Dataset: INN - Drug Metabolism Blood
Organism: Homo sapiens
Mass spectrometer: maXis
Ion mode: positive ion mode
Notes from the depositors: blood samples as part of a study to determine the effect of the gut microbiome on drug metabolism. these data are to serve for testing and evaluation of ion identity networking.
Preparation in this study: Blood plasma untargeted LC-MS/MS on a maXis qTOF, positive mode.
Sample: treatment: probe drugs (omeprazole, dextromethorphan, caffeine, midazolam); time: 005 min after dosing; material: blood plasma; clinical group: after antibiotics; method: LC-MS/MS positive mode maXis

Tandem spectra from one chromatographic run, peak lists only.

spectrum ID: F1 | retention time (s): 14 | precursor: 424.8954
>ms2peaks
288.9200,999
220.9349,826
381.0303,388
232.8978,334
226.9539,220
90.9765,196
218.9218,190
158.9621,176
242.9225,141
191.0436,136
382.0211,133
222.8655,127
288.8891,105
323.0212,105
END

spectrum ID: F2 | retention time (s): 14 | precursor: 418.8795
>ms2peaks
226.9511,999
216.9226,794
90.9753,423
158.9672,364
288.9214,350
381.0298,314
234.8909,248
222.8664,241
224.8679,229
375.0122,220
96.9225,208
352.9040,189
350.8984,187
98.9185,180
END

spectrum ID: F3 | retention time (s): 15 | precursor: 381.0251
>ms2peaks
203.0536,999
381.0276,495
323.0187,220
82.9460,168
198.8598,121
203.0268,102
321.0081,89
114.8918,81
80.9461,79
200.0419,69
255.0312,66
164.9305,64
204.0526,64
196.8613,59
END

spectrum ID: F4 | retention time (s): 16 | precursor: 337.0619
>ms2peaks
337.0620,999
204.0246,134
279.0566,76
138.0520,38
203.0760,32
132.0036,32
175.0441,29
221.0878,27
233.0484,27
247.0646,18
178.0074,18
235.0642,17
146.0175,16
293.0732,15
END

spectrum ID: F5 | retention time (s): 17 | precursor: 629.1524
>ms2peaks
337.0620,999
338.0654,122
315.0797,111
629.1550,96
339.0670,31
END

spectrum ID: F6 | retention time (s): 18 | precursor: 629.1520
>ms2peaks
337.0617,999
338.0648,135
315.0791,131
629.1508,66
316.0831,22
END

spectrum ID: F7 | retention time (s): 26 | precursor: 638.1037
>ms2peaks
293.0985,999
160.0605,489
294.1014,209
349.0217,121
247.0957,89
347.0191,71
315.0791,70
276.1478,66
295.1049,64
331.0398,63
160.0133,61
152.0995,50
283.1168,50
600.4367,42
END

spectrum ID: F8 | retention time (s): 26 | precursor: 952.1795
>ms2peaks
315.0789,999
661.0840,477
662.0774,332
660.0833,313
316.0847,221
293.0958,177
663.0963,135
317.0924,118
368.9891,81
624.1293,72
665.0629,72
872.9583,70
318.0859,68
667.1011,68
END

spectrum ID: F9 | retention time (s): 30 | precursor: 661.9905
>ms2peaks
315.0771,999
622.0381,246
375.0088,241
368.9953,203
316.0868,179
659.9969,176
528.0580,135
456.9023,111
314.0443,103
488.8910,103
359.0443,92
498.8593,92
80.1045,89
282.9941,81
END

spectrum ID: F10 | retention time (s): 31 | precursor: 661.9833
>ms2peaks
315.0830,999
659.9822,181
622.0353,100
375.0054,88
499.0611,82
359.0391,76
542.0576,74
204.0894,68
281.0122,68
482.9725,66
601.0660,64
316.1263,58
337.0641,56
369.0021,54
END

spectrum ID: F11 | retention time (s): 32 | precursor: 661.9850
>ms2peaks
315.0802,999
659.9786,262
375.0122,191
622.0255,156
149.0217,126
316.0780,108
594.9315,83
449.2358,76
507.7750,76
570.9379,76
351.8507,73
660.1000,73
506.9104,69
368.9975,64
END

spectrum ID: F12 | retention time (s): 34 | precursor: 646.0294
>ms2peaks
644.0117,999
353.0309,364
359.0293,101
288.0662,92
514.9837,90
339.0766,85
389.1232,81
363.0387,70
287.0516,67
396.9876,65
424.9564,45
644.3502,43
477.1383,40
495.9406,38
END

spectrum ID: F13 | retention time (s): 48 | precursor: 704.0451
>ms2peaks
644.0129,999
84.0808,126
602.0244,107
82.9427,90
645.9301,87
460.1218,80
374.8464,68
604.8731,68
583.0991,61
483.8902,53
560.0111,53
685.9811,51
644.1284,49
528.9157,46
END

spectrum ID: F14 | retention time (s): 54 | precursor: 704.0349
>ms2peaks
644.0130,999
645.0097,188
642.9058,77
644.9044,52
594.7017,49
451.0026,44
508.3948,42
528.9413,41
588.9138,38
84.0800,36
638.8867,29
END

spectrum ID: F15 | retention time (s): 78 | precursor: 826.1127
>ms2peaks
622.0296,999
205.0988,467
623.0359,185
188.0718,98
727.8245,84
577.9012,76
776.9495,70
762.1169,68
644.0098,60
622.4108,56
351.9524,50
390.9725,50
457.9159,46
557.9941,44
END

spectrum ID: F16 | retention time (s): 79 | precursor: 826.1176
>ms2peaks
622.0293,999
206.1013,128
623.0341,111
644.0118,89
205.0969,86
188.0677,82
540.0073,78
690.7889,58
774.3439,57
204.8297,53
624.0192,53
645.0155,51
146.0604,49
457.9791,49
END

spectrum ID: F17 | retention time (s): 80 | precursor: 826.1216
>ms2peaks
622.0289,999
188.0756,278
205.0965,221
623.0353,129
610.2184,82
190.0743,80
696.1893,76
353.9552,74
209.1161,69
135.0025,67
763.8722,65
662.7288,59
694.1683,53
789.2076,53
END

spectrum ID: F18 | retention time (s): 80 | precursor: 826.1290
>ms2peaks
622.0298,999
205.0984,353
188.0688,210
623.0150,164
189.0766,80
127.0443,54
206.0972,50
621.9481,46
203.0019,41
507.5316,40
620.8867,37
824.5269,37
651.6921,36
395.9714,34
END

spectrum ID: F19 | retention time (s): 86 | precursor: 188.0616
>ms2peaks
146.0605,999
118.0646,277
144.0827,135
160.0759,75
170.0567,59
141.9655,42
115.0538,38
145.0856,36
170.0174,34
125.9834,29
128.9444,29
146.0321,25
142.0619,24
134.9612,23
END

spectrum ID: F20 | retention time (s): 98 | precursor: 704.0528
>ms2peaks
644.0058,999
645.0266,153
175.0359,118
643.9075,70
408.8414,63
413.9712,57
498.9577,39
594.9039,39
594.9327,39
644.9637,39
551.8008,38
626.2079,36
655.8815,36
309.9521,35
END

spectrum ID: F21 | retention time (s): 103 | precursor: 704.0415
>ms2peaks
644.0113,999
645.0156,160
644.1003,70
596.9673,45
647.0093,43
645.5503,42
616.4716,39
622.0274,36
658.2999,36
80.9459,35
518.8491,34
523.1060,32
644.2263,30
577.6677,25
END

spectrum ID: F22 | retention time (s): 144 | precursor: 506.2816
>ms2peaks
506.2844,999
159.0957,237
488.3137,163
216.1300,145
175.1235,134
395.2288,122
288.1984,109
198.1310,103
501.7866,101
459.2449,97
86.0969,91
473.2433,91
239.1156,83
207.1502,80
END

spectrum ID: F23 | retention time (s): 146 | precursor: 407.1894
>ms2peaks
407.1889,999
288.1997,211
401.2842,209
326.0047,77
140.0813,75
159.0948,75
288.1310,75
175.1171,73
273.0459,73
349.9453,73
391.1939,73
197.1691,68
252.9941,66
301.1205,66
END

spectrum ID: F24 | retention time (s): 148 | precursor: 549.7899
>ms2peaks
549.7932,999
85.0303,145
394.9821,145
545.3641,140
271.1769,133
504.9582,130
296.1460,128
531.2322,108
110.0705,103
299.0806,96
445.9346,96
195.0789,91
312.1534,88
510.1345,88
END

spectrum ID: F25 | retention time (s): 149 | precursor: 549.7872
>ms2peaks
549.7871,999
110.0700,214
296.1497,161
537.7989,121
470.2297,81
473.0908,75
534.2006,73
234.9418,71
245.1416,68
169.0753,66
537.1699,66
402.9552,65
175.1142,63
518.5920,63
END

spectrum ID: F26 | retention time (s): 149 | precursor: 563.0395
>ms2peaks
293.0099,999
160.0602,180
312.0292,121
530.9476,111
272.8276,108
520.9818,104
235.9805,101
365.8980,101
422.7711,101
295.0364,94
295.0727,94
434.8696,94
295.0015,90
508.5461,90
END

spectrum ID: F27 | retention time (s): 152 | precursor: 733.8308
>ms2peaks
645.3336,999
574.2943,698
187.0735,601
389.1314,363
626.8693,314
394.1163,307
275.1042,300
182.0722,293
284.0898,293
371.0926,293
518.9819,293
575.2964,293
708.2416,293
126.0588,272
END

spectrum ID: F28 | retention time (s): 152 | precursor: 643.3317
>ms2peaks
408.9547,999
412.9221,957
263.8491,829
314.9029,744
306.9592,723
210.8916,701
326.9286,680
430.0178,659
504.9265,638
226.9548,595
467.0608,595
480.8569,595
514.2869,595
532.3784,595
END

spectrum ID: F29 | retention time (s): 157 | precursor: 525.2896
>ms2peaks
525.2884,999
337.9835,70
483.2679,62
241.1175,56
418.8781,51
427.0830,50
280.8908,48
356.8511,47
383.0960,42
230.0197,39
426.8049,39
177.0991,38
394.9109,38
336.0371,36
END

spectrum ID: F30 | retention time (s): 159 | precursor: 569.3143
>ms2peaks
569.3135,999
364.0546,63
555.9582,59
491.9030,50
506.7973,45
434.9533,43
364.9644,42
372.8899,42
567.2222,42
370.1118,34
485.4835,34
415.9471,31
494.8487,31
535.1866,31
END

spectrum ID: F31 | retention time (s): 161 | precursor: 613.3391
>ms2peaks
613.3396,999
394.6649,64
456.8557,64
594.0962,60
363.8401,55
576.9924,53
545.2970,51
466.8072,48
472.8473,48
588.8994,46
589.9537,46
266.8929,41
506.7707,41
450.9263,38
END

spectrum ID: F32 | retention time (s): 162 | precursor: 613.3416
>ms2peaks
440.0790,999
502.8987,999
430.7155,897
536.0093,871
505.1855,820
440.2052,666
234.9539,640
178.1172,615
611.2186,615
604.9394,589
352.9759,564
501.0069,538
595.1946,538
605.8428,538
END

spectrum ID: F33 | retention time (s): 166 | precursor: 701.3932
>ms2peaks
644.0084,999
701.4014,816
645.0128,218
578.5287,139
674.7595,133
107.9686,130
315.0808,106
380.9499,106
470.9929,103
578.7850,100
444.8853,91
464.8390,88
573.2627,88
617.2928,88
END

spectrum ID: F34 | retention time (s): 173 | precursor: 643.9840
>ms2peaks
429.4523,999
164.0776,980
551.7589,773
558.2615,773
486.5244,585
551.9176,565
470.9487,547
525.0112,547
641.0088,547
515.0937,528
564.0537,528
364.0440,509
582.9471,509
199.1137,453
END

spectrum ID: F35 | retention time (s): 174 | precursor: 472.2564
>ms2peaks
472.2605,999
177.1171,185
420.4701,130
350.8920,117
360.8867,117
418.2084,104
263.1219,101
469.2495,101
470.7396,94
298.9250,91
469.7869,91
193.0208,88
404.1325,81
295.2109,68
END

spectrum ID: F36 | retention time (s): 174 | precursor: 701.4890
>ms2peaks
644.0139,999
701.4918,731
642.8865,105
609.4959,93
676.9722,88
478.0948,83
106.0270,80
646.0079,78
203.9239,75
607.1773,75
659.1018,75
596.7230,73
599.8806,70
431.9184,68
END

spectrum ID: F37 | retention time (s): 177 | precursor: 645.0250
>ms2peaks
157.0962,999
353.0356,999
362.9651,947
504.3362,894
387.0355,841
482.8171,762
480.0405,736
527.0712,710
434.8511,684
482.9274,684
458.0463,604
424.9944,552
457.2125,552
423.2259,526
END

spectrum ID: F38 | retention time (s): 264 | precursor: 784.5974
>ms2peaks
184.0746,999
185.0738,108
782.5767,76
285.2842,37
146.9779,35
568.6448,35
234.8969,34
620.3608,34
125.0005,33
468.8808,32
522.3224,32
618.9970,32
200.9997,30
583.7065,28
END

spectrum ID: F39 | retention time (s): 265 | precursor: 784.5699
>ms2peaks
184.0731,999
185.0762,64
782.5585,61
677.6415,53
505.7114,49
781.5340,45
654.3275,44
650.5394,43
650.9168,43
406.8592,42
709.5246,41
461.7395,40
147.0109,39
354.2853,39
END

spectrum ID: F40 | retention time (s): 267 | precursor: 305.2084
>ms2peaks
305.2092,999
219.8707,81
227.9328,73
214.9506,71
242.8632,64
252.9077,64
153.9311,39
END

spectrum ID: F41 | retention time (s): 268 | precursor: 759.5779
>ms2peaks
184.0730,999
759.5789,220
185.0734,53
634.0687,50
120.0854,34
460.8593,29
469.9975,24
125.0063,24
556.6625,24
168.1100,23
554.2404,20
END

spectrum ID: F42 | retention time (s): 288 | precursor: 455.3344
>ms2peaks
455.3397,999
233.1830,163
453.2758,133
184.8832,119
447.3096,119
189.0104,112
281.0547,112
208.8897,105
284.8125,105
370.6665,102
353.0843,92
368.2611,85
445.3248,85
397.2607,78
END

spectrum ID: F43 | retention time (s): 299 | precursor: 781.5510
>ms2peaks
184.0732,999
781.5506,42
185.0771,37
END

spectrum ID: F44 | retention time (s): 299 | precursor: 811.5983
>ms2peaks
184.0730,999
808.5917,92
185.0772,66
809.5918,62
807.5641,42
146.9902,29
693.4404,29
809.6914,28
372.2249,27
712.7822,24
326.9673,23
181.0536,22
648.5312,21
384.7901,20
END

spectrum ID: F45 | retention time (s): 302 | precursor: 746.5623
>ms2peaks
184.0739,999
746.5606,326
394.7067,145
501.0812,116
665.9426,116
661.5140,110
347.1858,106
353.1451,106
611.8621,103
348.2522,100
677.6879,97
209.0120,93
585.5280,90
601.5136,87
END

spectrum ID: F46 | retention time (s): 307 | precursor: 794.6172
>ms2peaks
184.0736,999
792.5808,109
791.5615,86
784.5770,79
166.9966,77
185.0722,70
790.5514,66
184.8891,63
186.0776,61
732.4978,61
650.5817,59
791.8474,59
792.0593,55
792.5183,55
END

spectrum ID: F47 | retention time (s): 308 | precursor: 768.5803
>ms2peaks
184.0732,999
185.0749,114
766.5695,105
186.0769,52
660.6899,44
487.3378,42
629.5615,40
389.3086,34
629.2809,34
186.0182,32
655.2319,32
540.2556,31
758.5933,30
470.9962,29
END

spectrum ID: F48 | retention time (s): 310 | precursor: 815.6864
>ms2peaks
184.0734,999
812.6066,182
815.6960,110
811.6028,109
186.0767,67
185.0776,58
813.6136,46
813.6952,41
478.3258,26
812.6771,24
153.0203,21
411.7663,20
END

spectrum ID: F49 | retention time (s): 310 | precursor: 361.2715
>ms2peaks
361.2727,999
178.9909,63
341.2263,57
181.9831,50
157.1101,49
211.0278,43
338.0038,43
184.8996,41
279.0943,39
359.2616,39
180.9181,38
268.2976,32
279.8945,32
329.2135,30
END

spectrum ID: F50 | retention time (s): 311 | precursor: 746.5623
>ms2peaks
184.0729,999
743.5816,168
185.0832,80
124.9998,63
405.7284,48
390.2761,44
166.9487,42
706.9763,40
504.3443,39
410.7920,36
251.0991,35
646.5048,35
419.2220,34
607.4606,34
END

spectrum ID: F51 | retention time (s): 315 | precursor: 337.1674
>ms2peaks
337.1654,999
185.0111,235
189.0052,227
225.0438,217
239.0588,207
335.1508,193
174.9928,185
199.0022,173
227.0385,134
226.0461,119
190.0083,102
191.0046,93
213.0204,89
217.0345,89
END

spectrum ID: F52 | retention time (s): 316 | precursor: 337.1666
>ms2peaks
337.1676,999
189.0077,147
199.0269,139
170.9945,103
267.0896,100
253.0775,93
213.0413,90
211.0310,88
225.0436,83
223.0941,72
185.0102,66
191.0015,62
237.1197,61
172.9908,56
END

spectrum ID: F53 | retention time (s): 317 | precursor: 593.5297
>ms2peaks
593.5311,999
575.5201,171
341.2471,166
359.2527,155
355.2217,144
291.2336,135
142.9832,121
327.1786,119
445.0099,110
576.5469,110
590.4404,110
95.0853,102
397.3434,102
149.0925,99
END

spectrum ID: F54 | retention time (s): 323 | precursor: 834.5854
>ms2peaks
184.0732,999
185.0750,45
832.5645,27
146.9819,24
649.5104,20
END

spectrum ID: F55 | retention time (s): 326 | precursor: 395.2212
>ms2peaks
367.2002,999
313.1662,863
349.1908,848
331.1749,592
173.0106,511
372.2056,287
199.0266,240
172.9902,235
350.1896,221
187.0274,219
315.1633,188
175.0080,172
311.1353,158
170.9951,156
END

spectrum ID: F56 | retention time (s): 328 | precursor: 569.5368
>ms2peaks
569.5375,999
567.3998,512
328.3423,204
552.5152,188
551.5275,178
282.2827,175
311.3068,162
567.5499,153
249.1911,146
478.3341,143
235.0812,137
555.4357,130
566.5648,130
567.5825,130
END

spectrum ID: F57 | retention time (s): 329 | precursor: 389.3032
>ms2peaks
389.3030,999
193.0829,191
367.1969,153
387.2337,146
207.1915,142
254.9404,132
171.0279,125
170.9941,111
229.1303,111
362.0758,97
211.0037,87
387.3017,80
123.0371,73
327.9278,73
END

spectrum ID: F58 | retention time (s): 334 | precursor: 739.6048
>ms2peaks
381.2974,999
184.0739,933
382.3017,149
185.0768,39
186.0775,38
383.3022,34
695.0790,30
719.2338,27
737.4910,26
480.3468,25
211.0976,23
385.2315,22
END

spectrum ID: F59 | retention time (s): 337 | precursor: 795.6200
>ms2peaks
184.0733,999
795.6094,156
185.0782,56
792.5916,55
END

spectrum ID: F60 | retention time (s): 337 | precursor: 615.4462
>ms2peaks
613.4396,999
337.2313,929
299.2540,679
335.2194,619
339.2563,589
295.2274,509
223.1759,439
137.1379,429
253.2561,429
185.1520,419
272.7429,419
223.1300,390
448.3517,370
612.3845,359
END

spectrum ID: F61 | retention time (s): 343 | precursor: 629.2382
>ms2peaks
371.0985,999
355.0714,927
223.0680,321
627.4067,321
287.0018,280
299.0645,280
627.5278,280
372.1053,262
359.0286,249
341.0229,230
332.1114,217
297.2462,208
373.1025,208
301.0692,203
END

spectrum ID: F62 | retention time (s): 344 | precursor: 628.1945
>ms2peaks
355.0683,999
356.0761,614
372.1025,592
223.0616,560
371.1035,525
299.0643,369
357.0682,264
373.1034,223
331.1120,207
342.0205,204
266.9973,197
359.0309,194
625.0314,188
225.0635,185
END

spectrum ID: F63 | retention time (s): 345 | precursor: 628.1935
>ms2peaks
331.1036,999
371.0982,980
355.0723,923
372.1030,791
357.0658,691
223.0631,592
356.0717,473
225.0414,346
299.0592,331
267.0035,312
343.0966,289
373.0787,260
332.1082,241
264.0327,223
END

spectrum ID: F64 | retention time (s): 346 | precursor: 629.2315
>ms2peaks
331.1038,999
629.2394,771
332.1053,325
343.1006,228
299.1382,175
283.1125,171
355.0602,142
223.0643,138
284.1027,100
344.1056,100
356.0758,97
360.0320,95
445.1252,95
627.4045,93
END

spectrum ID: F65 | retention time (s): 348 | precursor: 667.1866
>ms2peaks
631.1642,999
632.1631,526
663.1580,120
665.1653,118
667.1778,110
665.4753,106
590.1578,88
197.0505,86
333.9854,86
625.6063,86
241.1080,84
377.8179,82
123.0559,80
591.1392,80
END

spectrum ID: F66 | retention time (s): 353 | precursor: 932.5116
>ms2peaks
932.5107,999
305.9787,684
306.9810,522
731.5950,109
769.5533,104
650.2263,97
830.5801,88
790.1866,83
273.2599,81
262.9461,79
284.9387,79
572.9556,76
126.0620,74
577.4309,74
END

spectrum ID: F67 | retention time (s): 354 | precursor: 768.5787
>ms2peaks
184.0731,999
768.5885,280
185.0775,49
765.5556,21
END

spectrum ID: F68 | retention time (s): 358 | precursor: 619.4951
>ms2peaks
619.4882,999
339.2516,300
617.4715,293
540.0057,97
337.2396,82
558.0191,68
616.4581,49
477.9911,46
274.9284,46
475.9973,43
212.9136,42
455.9884,41
229.9203,41
393.9692,39
END

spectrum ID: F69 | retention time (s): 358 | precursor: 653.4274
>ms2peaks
391.1995,999
393.2028,281
189.0022,194
392.1904,175
376.1862,172
394.2034,147
372.1714,140
375.1899,140
187.0074,131
284.8152,125
389.1732,125
413.2188,125
274.0907,122
637.4816,119
END

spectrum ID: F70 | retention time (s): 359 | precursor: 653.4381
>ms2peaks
391.2002,999
389.1750,327
393.2047,280
375.1855,249
185.1209,188
307.1461,181
392.2094,157
269.1098,147
224.9258,136
299.2702,133
281.2564,126
373.2602,119
395.2048,116
390.1864,112
END

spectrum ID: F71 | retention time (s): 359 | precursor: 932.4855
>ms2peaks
305.9810,999
930.5174,343
630.2520,189
631.2750,189
286.9991,182
213.0307,158
796.3578,154
855.5013,137
908.9602,137
436.0600,130
529.6880,130
782.5562,130
513.3533,126
162.0563,119
END

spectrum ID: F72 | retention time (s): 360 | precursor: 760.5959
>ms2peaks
184.0730,999
758.5687,229
760.5850,163
185.0766,61
757.6283,37
END

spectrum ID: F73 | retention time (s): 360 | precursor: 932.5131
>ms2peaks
932.5073,999
305.9815,663
306.9797,302
289.9857,117
303.9852,110
547.7603,107
787.4766,92
485.7032,82
185.0792,78
146.9119,76
479.2350,68
606.2711,68
620.5643,68
797.5767,66
END

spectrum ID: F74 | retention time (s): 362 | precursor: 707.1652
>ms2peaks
707.1644,999
372.0984,199
705.5513,159
363.1719,102
371.0959,96
114.0606,87
283.0473,87
433.0910,83
448.1119,83
603.7730,83
184.0716,77
361.0243,77
476.2336,77
149.0389,73
END

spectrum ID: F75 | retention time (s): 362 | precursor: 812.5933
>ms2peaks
184.0731,999
810.6000,443
185.0766,66
END

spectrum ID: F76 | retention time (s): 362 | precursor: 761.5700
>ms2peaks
184.0733,999
758.5648,151
759.5760,113
185.0760,67
END

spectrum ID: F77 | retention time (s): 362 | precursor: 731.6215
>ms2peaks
184.0732,999
337.2628,73
591.5901,42
338.2787,40
589.5515,34
339.2690,27
507.9594,25
675.9871,25
185.1507,24
282.8229,24
629.5437,24
590.5668,24
592.5168,23
667.4688,22
END

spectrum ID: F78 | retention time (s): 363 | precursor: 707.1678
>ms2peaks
707.1679,999
355.0664,88
371.1025,81
356.0663,66
372.0993,57
563.5525,49
431.0941,47
446.1180,44
373.0989,43
447.1119,43
226.0598,39
357.0757,39
300.0592,39
445.1212,37
END

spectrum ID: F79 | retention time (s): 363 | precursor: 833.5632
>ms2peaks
184.0736,999
649.5141,688
773.5082,344
774.5156,251
650.5237,201
627.5339,133
651.5197,128
86.0953,89
775.5231,80
185.0771,72
146.9817,72
780.5401,47
125.0000,42
506.3610,40
END

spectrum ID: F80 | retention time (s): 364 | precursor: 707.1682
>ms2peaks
707.1705,999
184.0712,132
448.1206,88
447.1158,78
356.0730,75
374.1024,69
357.0661,50
299.0702,43
372.0976,37
339.0298,36
371.1024,35
216.1244,33
358.0594,32
242.8562,29
END

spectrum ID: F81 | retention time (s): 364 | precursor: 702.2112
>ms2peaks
371.0986,999
355.0736,792
223.0633,528
429.0943,457
430.0894,436
359.0267,411
446.1178,355
445.1222,341
447.1301,310
297.0855,285
281.0542,271
299.0636,260
356.0713,260
372.1076,246
END

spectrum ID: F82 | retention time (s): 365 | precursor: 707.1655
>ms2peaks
707.1735,999
373.0974,176
371.0940,129
184.0751,108
357.0643,108
135.0016,89
274.2647,87
87.0430,86
551.3300,79
430.0838,75
336.2544,70
564.5436,68
370.3608,66
191.1032,63
END

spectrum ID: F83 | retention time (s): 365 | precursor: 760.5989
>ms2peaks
184.0737,999
758.5740,229
760.5905,197
185.0766,65
757.6199,26
END

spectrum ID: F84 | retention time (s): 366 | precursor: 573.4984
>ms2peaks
573.4939,999
159.1174,115
167.0409,115
489.4341,97
80.9459,90
559.4753,85
569.5256,85
570.4578,85
406.8104,80
343.7766,73
549.9700,68
571.5082,68
419.3814,61
571.4563,61
END

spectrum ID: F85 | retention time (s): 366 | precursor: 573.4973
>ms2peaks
573.4963,999
557.4560,177
502.8456,140
570.3344,131
257.2263,125
149.1377,122
554.4752,122
383.2340,119
417.1658,100
190.8984,97
571.2917,94
559.4316,91
570.5423,91
421.3163,79
END

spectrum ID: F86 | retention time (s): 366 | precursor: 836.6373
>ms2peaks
184.0739,999
832.5873,722
833.5851,683
834.5998,485
649.5187,291
773.5071,287
774.5107,229
650.5141,142
146.9815,97
627.5421,50
779.6236,43
652.5814,30
781.5059,30
651.5291,28
END

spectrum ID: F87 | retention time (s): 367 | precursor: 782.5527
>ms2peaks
184.0733,999
780.5494,94
780.5887,56
185.0782,33
597.4814,31
146.9789,27
389.3137,27
576.5125,24
599.4836,24
186.0820,23
723.5063,21
END

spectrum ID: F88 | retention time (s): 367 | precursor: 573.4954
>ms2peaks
573.4968,999
258.9882,105
162.9026,87
331.0605,80
375.3299,78
548.8076,78
240.9622,75
235.2030,73
436.8234,71
168.1510,64
322.2299,64
553.4116,62
245.2283,59
391.3523,59
END

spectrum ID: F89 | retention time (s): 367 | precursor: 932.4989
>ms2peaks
932.5112,999
305.9787,758
184.0741,177
630.2877,158
627.5515,114
783.5819,100
560.5123,91
287.0002,89
578.6122,81
513.1765,75
760.6129,75
816.5914,75
432.9733,73
459.0533,73
END

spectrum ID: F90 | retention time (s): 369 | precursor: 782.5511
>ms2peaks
184.0732,999
780.5732,85
185.0790,30
599.4960,28
722.4893,28
723.5002,26
720.5396,25
597.4771,25
721.4820,25
577.5173,23
END

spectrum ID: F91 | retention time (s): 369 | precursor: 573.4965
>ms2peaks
573.4962,999
570.4686,142
571.4641,129
383.7083,108
328.8972,98
160.9225,95
571.1070,95
428.4030,93
237.1752,82
418.2439,80
517.3542,75
536.3895,75
356.2581,72
456.8362,72
END
